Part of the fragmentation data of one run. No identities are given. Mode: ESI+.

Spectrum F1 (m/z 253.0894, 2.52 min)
(59.064 44);(116.969 78);(134.979 6);(195.036 100);(253.089 10)

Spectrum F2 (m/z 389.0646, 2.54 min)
(116.969 32);(134.979 4);(195.036 100);(371.055 19);(389.065 6)

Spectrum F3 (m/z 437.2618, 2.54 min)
(59.065 100);(59.080 14);(59.089 10);(116.970 52);(195.034 47);(256.969 24);(295.194 9);(321.210 4);(336.183 18);(336.190 9);(396.185 10)

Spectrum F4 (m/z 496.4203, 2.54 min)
(89.060 4);(133.086 12);(177.112 7);(283.176 9);(285.280 4);(321.209 4);(461.372 4);(478.328 4);(479.394 90);(496.423 100)

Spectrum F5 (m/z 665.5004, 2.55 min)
(59.053 4);(117.091 6);(175.134 10);(184.073 5);(215.169 4);(233.176 9);(262.196 5);(291.217 6);(309.226 4);(349.259 6);(357.773 3);(407.299 6);(425.316 5);(465.345 3);(469.119 4);(483.350 3);(525.187 4);(581.243 7);(637.315 3);(656.994 21);(657.489 10);(665.501 100)

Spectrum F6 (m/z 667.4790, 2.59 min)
(133.086 6);(177.110 3);(177.127 2);(184.076 7);(195.038 2);(337.306 2);(349.243 2);(353.272 10);(614.176 4);(620.162 5);(623.282 1);(632.167 2);(636.882 1);(649.176 7);(649.525 1);(650.174 2);(658.967 11);(658.997 2);(659.474 4);(665.341 4);(665.389 1);(667.480 100)

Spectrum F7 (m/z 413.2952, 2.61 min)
(59.063 19);(60.065 4);(60.084 3);(98.976 8);(146.875 2);(148.891 2);(175.044 2);(218.023 2);(232.984 12);(250.999 2);(279.223 1);(293.005 9);(321.217 3);(349.244 14);(351.257 13);(352.262 1);(353.024 2);(353.065 3);(354.331 2);(377.261 2);(395.284 18);(413.295 100)

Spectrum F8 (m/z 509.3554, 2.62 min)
(104.109 8);(116.969 9);(125.000 7);(181.025 7);(184.073 5);(195.036 100);(240.098 6);(428.363 5);(449.216 5);(468.200 7);(491.218 6)

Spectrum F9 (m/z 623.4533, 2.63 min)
(89.062 6);(133.087 7);(177.112 5);(184.072 1);(221.138 1);(232.983 1);(243.154 1);(265.165 2);(309.204 2);(309.225 1);(313.312 1);(357.337 2);(482.361 2);(489.232 3);(503.233 1);(563.249 6);(563.393 2);(592.928 1);(605.401 2);(614.938 16);(615.441 5);(623.452 100)

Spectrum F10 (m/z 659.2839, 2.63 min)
(617.178 13);(618.182 100);(659.288 74)

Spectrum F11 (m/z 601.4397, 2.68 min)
(89.061 5);(131.071 1);(133.087 6);(177.112 5);(195.034 3);(221.142 3);(265.167 1);(309.193 1);(313.310 2);(353.215 2);(397.249 1);(472.290 2);(480.807 2);(541.249 3);(583.302 2);(583.411 4);(583.450 3);(591.346 1);(592.927 17);(593.436 4);(599.571 3);(601.440 100)

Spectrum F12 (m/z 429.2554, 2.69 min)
(86.102 5);(116.967 4);(165.091 20);(166.095 8);(167.095 5);(195.036 10);(205.124 5);(235.065 8);(235.180 57);(295.195 97);(309.210 21);(329.008 4);(369.233 10);(371.056 27);(371.206 4);(411.303 5);(429.255 100)

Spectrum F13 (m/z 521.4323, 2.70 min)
(59.064 42);(425.342 2);(427.351 4);(445.383 2);(461.173 3);(461.376 3);(463.274 4);(463.379 3);(503.376 8);(504.307 3);(521.432 100)

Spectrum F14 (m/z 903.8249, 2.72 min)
(601.516 5);(602.522 8);(603.535 25);(604.539 44);(605.549 4);(606.553 3);(614.173 10);(614.196 3);(623.494 2);(903.822 100)

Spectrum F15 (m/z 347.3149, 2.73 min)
(57.075 8);(98.985 5);(111.094 6);(116.973 38);(121.104 6);(133.104 6);(134.978 25);(151.093 36);(151.115 7);(153.102 80);(195.040 52);(237.086 99);(271.150 27);(305.165 19);(329.252 19);(347.316 100)

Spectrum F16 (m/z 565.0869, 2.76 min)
(195.037 30);(268.947 5);(310.999 6);(329.007 17);(371.055 100);(444.226 4);(505.277 10);(565.080 8)

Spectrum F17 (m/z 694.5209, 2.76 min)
(59.054 3);(117.090 4);(159.137 3);(175.131 6);(233.172 4);(328.753 2);(349.258 4);(367.272 2);(425.312 3);(465.347 3);(483.353 2);(553.439 2);(579.540 30);(614.441 3);(616.174 5);(633.176 2);(634.175 2);(634.204 3);(674.517 2);(686.016 21);(686.523 2);(694.523 100)

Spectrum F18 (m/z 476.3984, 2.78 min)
(59.065 14);(195.033 5);(393.231 5);(400.333 100);(418.348 50);(441.354 6);(476.398 57)

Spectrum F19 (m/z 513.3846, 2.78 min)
(57.076 3);(59.064 3);(89.061 12);(133.086 13);(177.113 11);(221.142 5);(313.311 2);(319.212 5);(321.206 4);(363.789 3);(384.235 6);(392.751 4);(421.193 3);(453.201 9);(477.238 6);(496.387 3);(503.304 7);(504.875 49);(504.902 5);(505.371 5);(511.775 8);(513.388 100)

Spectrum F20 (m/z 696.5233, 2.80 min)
(89.062 1);(195.037 5);(309.278 31);(502.359 2);(507.362 2);(519.150 4);(581.540 8);(592.173 13);(593.166 3);(616.182 2);(636.166 28);(636.208 3);(637.159 4);(638.292 1);(654.172 4);(664.461 1);(678.352 3);(679.500 14);(696.525 100)

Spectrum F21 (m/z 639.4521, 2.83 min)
(59.064 11);(195.038 2);(294.315 1);(461.312 1);(505.209 1);(521.148 1);(535.203 1);(563.389 3);(579.388 1);(581.400 2);(595.186 2);(621.385 2);(637.419 1);(639.452 100)

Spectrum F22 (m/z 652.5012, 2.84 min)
(309.279 49);(615.167 3);(616.182 6);(635.476 15);(652.501 100)

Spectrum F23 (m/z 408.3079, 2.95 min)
(81.020 15);(130.160 4);(149.024 11);(150.089 4);(164.104 5);(165.019 4);(178.117 10);(195.035 7);(206.152 9);(214.156 10);(220.167 10);(221.175 70);(248.164 6);(250.178 100);(251.045 9);(266.175 31);(362.303 21);(366.185 4);(391.282 6);(391.339 4);(406.292 23);(408.308 86)

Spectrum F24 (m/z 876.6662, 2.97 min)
(575.500 4);(577.520 72);(579.529 3);(603.535 43);(859.638 6);(876.661 100)

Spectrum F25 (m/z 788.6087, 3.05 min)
(89.061 1);(133.086 2);(177.112 1);(184.075 2);(309.212 4);(310.213 3);(313.312 1);(357.340 1);(383.248 2);(384.249 1);(401.256 1);(402.260 1);(443.267 14);(444.273 13);(636.496 2);(654.506 3);(727.537 1);(728.543 10);(770.541 1);(771.580 8);(788.610 100)

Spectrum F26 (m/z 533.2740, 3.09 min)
(59.072 1);(177.035 1);(177.112 1);(195.036 6);(231.123 1);(309.212 4);(339.184 5);(339.243 1);(389.267 1);(433.156 3);(433.186 1);(440.979 3);(441.990 7);(473.270 4);(474.988 3);(475.255 1);(498.376 3);(498.401 2);(500.043 2);(515.315 3);(515.354 1);(533.280 100)

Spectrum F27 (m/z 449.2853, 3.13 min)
(59.063 21);(59.084 4);(104.994 16);(116.969 10);(195.036 21);(254.995 13);(307.250 43);(309.212 39);(315.224 9);(323.227 23);(348.283 6);(366.121 5);(367.281 100);(372.985 7);(389.258 58);(407.253 7);(408.327 5);(413.337 13);(431.348 18);(431.363 5);(449.279 90)

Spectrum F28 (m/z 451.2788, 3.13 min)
(59.064 66);(116.966 8);(126.094 4);(151.074 84);(152.079 37);(195.037 17);(205.126 10);(214.951 8);(217.018 18);(257.125 9);(257.169 20);(281.115 12);(315.219 10);(389.262 7);(391.070 4);(391.271 21);(409.240 15);(410.275 16);(416.362 82);(451.282 100)

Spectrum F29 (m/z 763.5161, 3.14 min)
(309.210 16);(367.292 1);(383.246 7);(401.258 10);(419.224 10);(475.292 2);(569.293 2);(635.492 12);(653.502 20);(690.459 3);(727.537 30);(763.516 100)

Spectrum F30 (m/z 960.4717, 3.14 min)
(616.177 100);(617.182 9);(618.183 7);(675.244 5);(676.235 5);(960.475 19)

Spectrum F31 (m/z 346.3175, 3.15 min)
(57.074 5);(71.089 4);(253.252 5);(254.255 20);(272.266 5);(328.292 100)

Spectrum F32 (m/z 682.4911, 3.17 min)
(324.187 10);(324.219 4);(327.297 10);(338.199 13);(353.268 9);(430.246 15);(488.407 3);(499.164 9);(505.162 11);(578.193 4);(622.186 63);(622.242 17);(640.194 8);(664.491 12);(664.529 4);(665.438 3);(665.464 5);(680.359 3);(682.496 100)

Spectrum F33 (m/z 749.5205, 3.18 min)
(465.249 35);(615.459 10);(615.490 4);(629.481 10);(645.210 6);(654.130 16);(664.454 5);(689.500 100);(705.500 10);(708.484 8);(749.524 90)

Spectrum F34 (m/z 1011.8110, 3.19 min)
(635.497 5);(654.123 19);(667.485 5);(667.519 79);(667.551 5);(727.537 13);(951.706 4);(1011.796 12);(1011.818 100)

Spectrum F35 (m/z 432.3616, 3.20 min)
(116.968 7);(150.067 7);(151.076 16);(191.107 6);(195.037 22);(196.040 9);(237.082 12);(238.087 15);(414.351 100);(415.260 13);(417.253 45);(432.360 90)

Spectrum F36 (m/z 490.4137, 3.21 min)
(59.064 11);(150.068 4);(151.075 8);(313.272 5);(389.258 6);(414.350 100);(430.982 4);(432.360 89);(455.370 7);(490.412 47)

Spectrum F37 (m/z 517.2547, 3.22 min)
(59.063 8);(116.966 2);(135.120 3);(148.890 8);(195.036 5);(201.043 8);(217.016 3);(219.058 3);(232.984 23);(233.010 2);(323.126 3);(323.217 12);(340.985 4);(374.943 4);(443.157 8);(457.166 2);(457.229 2);(457.277 5);(473.018 5);(499.351 2);(500.305 6);(517.254 100)

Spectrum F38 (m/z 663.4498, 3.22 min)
(195.033 1);(407.195 1);(439.204 2);(475.354 2);(495.270 8);(551.320 9);(607.389 12);(607.423 2);(645.204 2);(645.394 1);(645.473 1);(646.229 2);(663.447 100)

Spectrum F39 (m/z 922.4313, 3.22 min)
(521.128 5);(594.176 12);(638.158 87);(656.169 16);(922.431 100)

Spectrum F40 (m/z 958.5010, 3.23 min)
(616.177 100);(674.230 30);(958.490 11)

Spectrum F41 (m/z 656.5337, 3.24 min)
(89.061 2);(133.086 3);(177.114 3);(313.309 2);(357.340 1);(415.254 2);(571.177 2);(615.188 4);(616.177 34);(638.164 3);(639.422 3);(639.503 18);(656.530 100)

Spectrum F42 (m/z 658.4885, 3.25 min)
(367.212 6);(385.222 11);(558.164 5);(616.175 5);(617.179 100);(623.451 13);(658.489 43)

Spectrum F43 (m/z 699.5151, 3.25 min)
(59.064 4);(505.377 9);(522.142 13);(594.167 5);(595.174 19);(639.163 100);(640.159 4);(657.171 17);(699.515 69)

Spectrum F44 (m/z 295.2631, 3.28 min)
(83.088 5);(101.109 9);(116.968 62);(121.103 5);(134.977 8);(195.036 100);(237.083 97);(245.228 9);(263.238 11);(295.263 12)

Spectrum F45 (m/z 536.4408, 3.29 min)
(59.063 7);(414.377 5);(442.369 11);(459.329 19);(460.381 36);(478.390 100);(536.443 88)

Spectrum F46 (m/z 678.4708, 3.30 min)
(184.074 8);(559.171 4);(616.185 4);(617.182 17);(618.186 100);(678.474 37)

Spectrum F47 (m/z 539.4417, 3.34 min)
(59.064 51);(195.035 5);(539.444 100)

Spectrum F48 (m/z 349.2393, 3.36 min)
(116.969 7);(123.055 3);(149.023 10);(155.109 6);(161.850 6);(164.045 3);(165.104 5);(195.038 7);(205.877 3);(207.147 15);(207.156 6);(219.936 5);(240.242 5);(266.183 4);(267.168 3);(279.949 5);(307.208 4);(307.965 3);(307.977 17);(314.923 10);(331.357 7);(349.242 100)

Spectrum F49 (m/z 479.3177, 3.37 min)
(59.065 4);(148.081 2);(195.037 10);(221.092 5);(264.164 2);(335.339 2);(419.351 7);(443.369 9);(461.378 25);(462.363 4);(479.313 100)

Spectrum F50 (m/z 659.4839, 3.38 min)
(89.062 4);(117.093 1);(133.087 5);(175.099 1);(177.113 5);(221.138 2);(265.165 2);(309.189 1);(333.788 1);(353.221 1);(355.792 1);(377.811 2);(386.222 1);(482.353 1);(559.167 1);(617.177 1);(618.186 17);(650.970 14);(651.477 4);(657.373 2);(657.414 2);(659.484 100)

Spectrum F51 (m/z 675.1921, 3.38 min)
(558.171 5);(571.180 6);(615.181 40);(616.178 25);(617.181 100);(675.193 23)

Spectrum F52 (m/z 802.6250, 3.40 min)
(103.077 1);(184.073 2);(217.015 1);(313.318 1);(425.338 1);(617.175 1);(617.515 4);(784.518 1);(785.605 5);(802.626 100)

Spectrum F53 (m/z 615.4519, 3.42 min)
(89.061 4);(133.086 9);(177.112 5);(199.125 1);(221.140 3);(265.165 1);(341.343 2);(353.216 1);(385.366 2);(397.240 1);(472.282 1);(480.802 2);(497.154 3);(498.151 5);(555.167 1);(556.171 13);(557.164 22);(598.408 2);(606.943 19);(607.446 7);(613.502 1);(615.457 100)

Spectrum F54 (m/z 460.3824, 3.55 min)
(151.075 8);(165.090 5);(166.087 5);(203.108 7);(413.335 4);(418.364 13);(425.340 14);(442.368 100);(460.378 83)

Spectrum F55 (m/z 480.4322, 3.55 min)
(89.062 7);(165.093 15);(195.123 6);(239.146 7);(403.358 27);(422.229 9);(427.358 66);(439.302 6);(444.390 15);(445.291 4);(445.367 54);(462.344 5);(462.395 32);(463.389 100)

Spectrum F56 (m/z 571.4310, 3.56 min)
(89.061 7);(133.086 10);(177.113 6);(195.036 5);(221.139 3);(309.190 2);(341.340 2);(353.218 2);(397.240 2);(413.268 2);(428.264 2);(436.780 2);(447.407 1);(497.151 1);(498.152 7);(518.884 1);(554.405 2);(556.154 2);(562.917 23);(563.423 7);(569.619 3);(571.430 100)

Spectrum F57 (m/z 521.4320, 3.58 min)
(59.064 38);(195.035 2);(205.123 2);(427.360 6);(444.355 2);(445.366 3);(461.275 3);(463.387 2);(485.411 3);(503.336 3);(503.419 32);(521.432 100)

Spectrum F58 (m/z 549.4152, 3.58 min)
(89.061 6);(133.086 11);(177.112 7);(195.036 4);(221.141 3);(265.166 2);(309.188 1);(317.106 2);(341.339 2);(385.370 2);(397.238 2);(406.249 3);(414.762 4);(489.253 2);(489.263 2);(532.388 2);(540.904 36);(541.410 3);(547.328 2);(549.418 100)

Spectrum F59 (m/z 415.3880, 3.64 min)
(59.063 100);(83.088 5);(107.085 6);(145.102 5);(159.111 9);(165.091 15);(195.040 11);(205.131 13);(217.021 10);(271.153 11);(295.017 5);(303.146 5);(313.278 7);(314.984 14);(355.019 13);(355.106 13);(355.212 28);(362.309 36);(371.951 11);(397.288 8);(397.342 16);(415.383 19)

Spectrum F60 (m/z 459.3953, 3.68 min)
(59.064 58);(59.077 8);(69.072 3);(121.066 4);(134.977 3);(189.132 2);(209.115 2);(403.232 3);(424.329 7);(424.357 8);(441.340 5);(442.373 14);(459.394 100)

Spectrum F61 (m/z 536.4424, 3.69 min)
(59.064 12);(195.036 6);(281.049 4);(295.118 3);(399.042 4);(432.378 4);(441.112 3);(442.368 15);(460.382 17);(478.389 67);(495.258 7);(536.443 100)

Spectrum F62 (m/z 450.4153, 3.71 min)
(59.063 73);(60.069 9);(60.084 7);(89.063 8);(133.086 7);(149.023 10);(151.095 27);(329.300 8);(341.055 9);(347.315 100);(367.198 5);(390.263 4);(390.345 9);(432.369 6);(433.331 4);(433.362 6);(433.390 34);(450.411 44)

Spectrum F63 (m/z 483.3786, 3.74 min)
(59.064 67);(60.067 4);(81.074 13);(89.063 18);(124.080 5);(133.086 23);(134.094 5);(221.131 8);(265.166 9);(340.216 5);(341.342 15);(349.231 5);(349.244 20);(385.385 11);(423.315 4);(425.309 10);(448.390 4);(453.376 9);(466.351 46);(474.861 100);(475.381 12)

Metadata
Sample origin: Homo sapiens
This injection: material: white subcutaneous adipose tissue; method: QTOF positive mode
Data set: Metabolomics Workbench ST000662 - GNPS - Lipidomics of hormone-sensitive lipase variants
